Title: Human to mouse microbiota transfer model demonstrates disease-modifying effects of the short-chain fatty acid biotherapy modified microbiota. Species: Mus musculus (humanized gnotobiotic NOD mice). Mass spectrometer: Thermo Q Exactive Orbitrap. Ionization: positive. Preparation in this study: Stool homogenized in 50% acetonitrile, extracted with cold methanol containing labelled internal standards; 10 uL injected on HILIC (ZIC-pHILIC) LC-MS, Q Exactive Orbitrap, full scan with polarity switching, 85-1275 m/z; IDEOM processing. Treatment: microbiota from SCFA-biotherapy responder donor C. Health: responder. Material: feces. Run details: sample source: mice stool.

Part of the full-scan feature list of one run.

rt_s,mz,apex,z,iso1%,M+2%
361,192.0872,9.8e5,-,-,-
362,284.1119,2.9e6,-,-,-
362,364.1383,2.4e6,-,-,-
362,224.0922,2.3e6,-,-,-
362,298.1280,2.3e6,-,-,-
362,228.1235,2.3e6,-,-,-
362,279.1346,2.3e6,-,-,-
362,198.0768,2.2e6,-,-,-
362,366.1535,1.8e6,-,-,-
362,338.1602,1.5e6,-,-,-
362,152.0710,1.5e6,-,-,-
362,252.1234,1.4e6,-,-,-
362,262.1294,1.3e6,-,-,-
362,208.0974,1.3e6,-,-,-
362,323.1242,1.1e6,-,-,-
362,223.1081,1.1e6,-,-,-
362,221.0924,9.5e5,-,-,-
363,271.0613,4.7e6,1,17,-
363,281.0921,3.2e6,-,-,-
363,282.1328,2.4e6,-,-,-
363,238.1080,2.3e6,-,-,-
363,269.1134,2.1e6,-,-,-
363,308.1124,1.9e6,-,-,-
363,338.1232,1.8e6,-,-,-
363,226.1191,1.6e6,-,-,-
363,274.1289,1.6e6,-,-,-
363,305.1497,1.4e6,-,-,-
363,111.0443,1.2e6,-,-,-
363,176.0923,1.1e6,-,-,-
363,195.1138,1.0e6,-,-,-
363,347.1249,9.6e5,-,-,-
363,200.0924,4.7e6,-,-,-
363,225.1237,4.4e6,-,-,-
363,310.1285,4.0e6,-,-,-
363,226.1078,3.9e6,-,-,-
363,268.1178,3.2e6,-,-,-
363,342.1540,2.4e6,-,-,-
363,267.1341,2.3e6,-,-,-
363,232.1185,2.2e6,-,-,-
363,255.1340,2.2e6,-,-,-
363,282.0966,2.0e6,-,-,-
363,198.1131,1.9e6,-,-,-
363,286.1281,1.8e6,-,-,-
363,309.1438,1.8e6,-,-,-
363,277.1185,1.3e6,-,-,-
363,370.1493,1.3e6,-,-,-
363,165.0550,1.3e6,-,-,-
363,336.1077,1.2e6,-,-,-
363,259.1291,1.1e6,-,-,-
363,242.1391,1.1e6,-,-,-
363,344.1330,1.0e6,-,-,-
363,226.0823,1.0e6,-,-,-
363,398.1447,9.7e5,-,-,-
364,254.1027,3.6e6,-,-,-
364,258.1341,3.6e6,-,-,-
364,236.0925,2.5e6,-,-,-
364,265.1185,2.0e6,-,-,-
364,296.1484,1.9e6,-,-,-
364,340.1383,1.9e6,-,-,-
364,229.1808,1.6e6,-,-,-
364,250.1078,1.3e6,-,-,-
364,276.1085,1.3e6,-,-,-
364,192.0691,1.2e6,-,-,-
364,305.1133,1.1e6,-,-,-
365,278.1021,2.0e6,-,-,-
365,252.0869,1.9e6,-,-,-
365,237.1238,1.3e6,-,-,-
365,329.1348,1.0e6,-,-,-
365,290.1020,9.5e5,-,-,-
366,186.0767,2.9e6,-,-,-
366,248.0924,2.8e6,-,-,-
366,216.1235,2.4e6,-,-,-
366,104.0707,1.6e6,-,-,-
367,172.0973,2.9e6,-,-,-
367,271.1293,2.0e6,-,-,-
367,253.1184,1.6e6,-,-,-
367,183.1133,1.4e6,-,-,-
367,218.0929,1.4e6,-,-,-
367,239.1030,1.2e6,-,-,-
367,273.1450,1.2e6,-,-,-
367,146.0604,1.1e6,-,-,-
368,295.1289,1.8e6,-,-,-
368,156.0658,1.4e6,-,-,-
368,215.1030,1.1e6,-,-,-
368,276.0874,1.1e6,-,-,-
368,283.1082,1.1e6,-,-,-
369,288.1431,1.4e6,-,-,-
369,217.0642,1.3e6,-,-,-
370,283.1419,2.4e6,-,-,-
370,202.1079,2.2e6,-,-,-
370,201.0764,1.8e6,-,-,-
370,315.1554,9.7e5,-,-,-
372,304.1394,1.2e6,-,-,-
372,213.0984,1.0e6,-,-,-
373,110.0602,9.5e5,-,-,-
373,174.0766,1.9e6,-,-,-
373,408.1654,1.8e6,-,-,-
373,251.1030,1.5e6,-,-,-
373,353.1425,1.1e6,-,-,-
373,214.1188,9.3e5,-,-,-
374,229.1184,1.8e6,-,-,-
374,235.0606,1.6e6,-,-,-
374,194.0820,1.5e6,-,-,-
375,289.1112,4.9e6,-,-,-
375,255.0658,4.0e6,-,-,-
375,493.2819,2.1e6,-,-,-
375,300.1440,1.4e6,-,-,-
375,192.1388,1.4e6,-,-,-
375,256.1301,1.3e6,-,-,-
375,338.1380,1.1e6,-,-,-
376,220.1184,1.1e6,-,-,-
378,563.1379,2.7e6,1,43,-
378,168.1234,1.3e6,-,-,-
378,281.1138,1.2e6,-,-,-
379,243.0870,4.2e6,-,-,-
379,294.0972,3.7e6,-,-,-
379,151.0968,2.7e6,-,-,-
379,241.1181,2.0e6,-,-,-
379,118.0864,1.1e6,-,-,-
379,183.0657,1.1e6,-,-,-
380,309.0377,2.4e6,-,-,-
380,334.0889,1.8e6,-,-,-
380,351.1678,1.6e6,-,-,-
380,189.0696,1.3e6,-,-,-
381,130.1593,1.2e6,-,-,-
381,238.1290,1.0e6,-,-,-
382,141.1138,1.9e6,-,-,-
382,285.1576,1.3e6,-,-,-
383,169.0976,4.2e6,-,-,-
383,225.0764,1.9e6,-,-,-
402,440.2779,3.3e6,-,-,-
411,134.0814,3.7e6,-,-,-
414,298.0969,9.9e5,-,-,-
415,128.9538,1.3e6,-,-,-
417,295.0805,1.5e6,-,-,-
417,274.1006,1.1e6,-,-,-
421,158.0816,2.9e6,-,-,-
423,155.0819,2.6e6,-,-,-
426,124.0589,2.6e6,-,-,-
432,276.1962,2.0e6,-,-,-
440,586.3419,1.8e6,-,-,-
440,452.3224,1.6e6,-,-,-
446,231.1708,9.6e5,-,-,-
447,144.9825,3.8e6,-,-,-
447,271.0611,2.0e6,1,19,-
447,146.9807,1.9e6,-,-,-
448,431.2776,1.5e6,-,-,-
448,273.0754,1.1e6,-,-,-
451,362.2545,4.2e6,1,15,-
451,351.1546,2.9e6,-,-,-
451,291.1954,1.8e6,-,-,-
451,229.1440,1.2e6,-,-,-
451,423.2751,1.2e6,-,-,-
451,373.2751,1.3e6,-,-,-
451,549.3245,1.1e6,-,-,-
452,568.3413,2.4e6,1,27,-
452,258.0799,1.3e6,-,-,-
452,325.1551,1.1e6,-,-,-
453,542.2721,3.4e6,1,40,-
453,453.8463,1.9e6,-,-,-
454,400.1394,5.2e6,1,23,-
454,480.3465,2.9e6,-,-,-
454,238.0717,2.5e6,-,-,-
454,611.2675,1.7e6,-,-,-
454,259.0965,1.4e6,-,-,-
454,466.3288,1.3e6,-,-,-
455,355.1863,3.0e6,-,-,-
455,279.1346,2.9e6,-,-,-
455,701.4952,2.8e6,-,-,-
455,438.2989,2.6e6,-,-,-
455,250.1921,1.6e6,-,-,-
455,113.3349,1.3e6,-,-,-
455,305.1134,1.0e6,-,-,-
455,263.1025,1.0e6,-,-,-
456,281.0925,4.2e6,-,-,-
456,480.3099,2.5e6,-,-,-
456,482.3614,2.4e6,-,-,-
456,482.3245,2.4e6,-,-,-
456,506.1942,1.9e6,-,-,-
456,365.1715,1.8e6,-,-,-
456,358.1494,1.7e6,-,-,-
456,291.1336,1.5e6,-,-,-
456,369.1672,1.4e6,-,-,-
456,437.1938,1.3e6,-,-,-
457,326.1589,4.9e6,-,-,-
457,254.1507,4.5e6,-,-,-
457,284.1119,4.4e6,-,-,-
457,323.1601,4.4e6,-,-,-
457,253.0712,4.1e6,-,-,-
457,219.0871,3.8e6,-,-,-
457,263.1394,3.6e6,-,-,-
457,268.1304,3.5e6,-,-,-
457,243.0869,3.5e6,-,-,-
457,340.1383,3.1e6,-,-,-
457,364.1391,3.0e6,-,-,-
457,255.0661,2.8e6,-,-,-
457,379.1499,2.7e6,-,-,-
457,305.1501,2.7e6,-,-,-
457,321.1443,2.6e6,-,-,-
457,363.1557,2.6e6,-,-,-
